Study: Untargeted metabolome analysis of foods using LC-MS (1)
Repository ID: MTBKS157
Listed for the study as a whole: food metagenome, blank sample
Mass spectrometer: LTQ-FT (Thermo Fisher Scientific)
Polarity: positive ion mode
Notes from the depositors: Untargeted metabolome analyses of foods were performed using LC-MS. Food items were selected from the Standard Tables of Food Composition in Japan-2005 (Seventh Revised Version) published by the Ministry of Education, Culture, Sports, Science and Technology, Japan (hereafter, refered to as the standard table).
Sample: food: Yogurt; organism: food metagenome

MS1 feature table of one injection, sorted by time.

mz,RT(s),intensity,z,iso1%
894.399,2235,1.1e5,-,-
723.858,2235,1.0e5,-,-
1176.314,2235,9.0e4,-,-
878.427,2235,7.2e4,-,-
1021.009,2235,2.7e4,-,-
639.863,2239,2.1e5,-,-
725.890,2239,1.2e5,-,-
957.968,2239,1.0e5,-,-
1176.062,2239,8.9e4,-,-
727.389,2239,8.0e4,-,-
413.733,2239,7.3e4,-,-
843.683,2239,6.8e4,2,159
874.708,2239,3.2e4,-,-
587.960,2243,1.1e5,3,123
957.719,2243,7.5e4,2,94
1017.015,2243,6.4e4,-,-
637.333,2243,6.1e4,-,-
1022.526,2243,4.6e4,-,-
666.321,2243,4.2e4,1,67
998.286,2243,2.5e4,-,-
726.071,2248,2.9e5,3,137
1093.787,2248,1.3e5,-,-
1016.769,2248,7.3e4,-,-
1096.041,2253,2.8e5,2,99
1095.803,2253,2.1e5,-,-
1093.539,2253,1.1e5,2,99
1094.283,2253,7.3e4,-,-
1063.036,2253,5.6e4,-,-
1063.293,2253,4.0e4,-,-
917.455,2253,3.9e4,2,136
940.434,2253,3.1e4,-,-
1110.462,2258,2.8e5,1,62
968.519,2258,2.7e5,1,35
802.005,2258,2.6e5,-,-
621.312,2258,2.3e5,-,-
555.735,2258,1.8e5,2,74
935.235,2258,1.7e5,-,-
781.435,2258,1.6e5,-,-
1002.003,2258,1.1e5,-,-
1093.274,2258,5.1e4,-,-
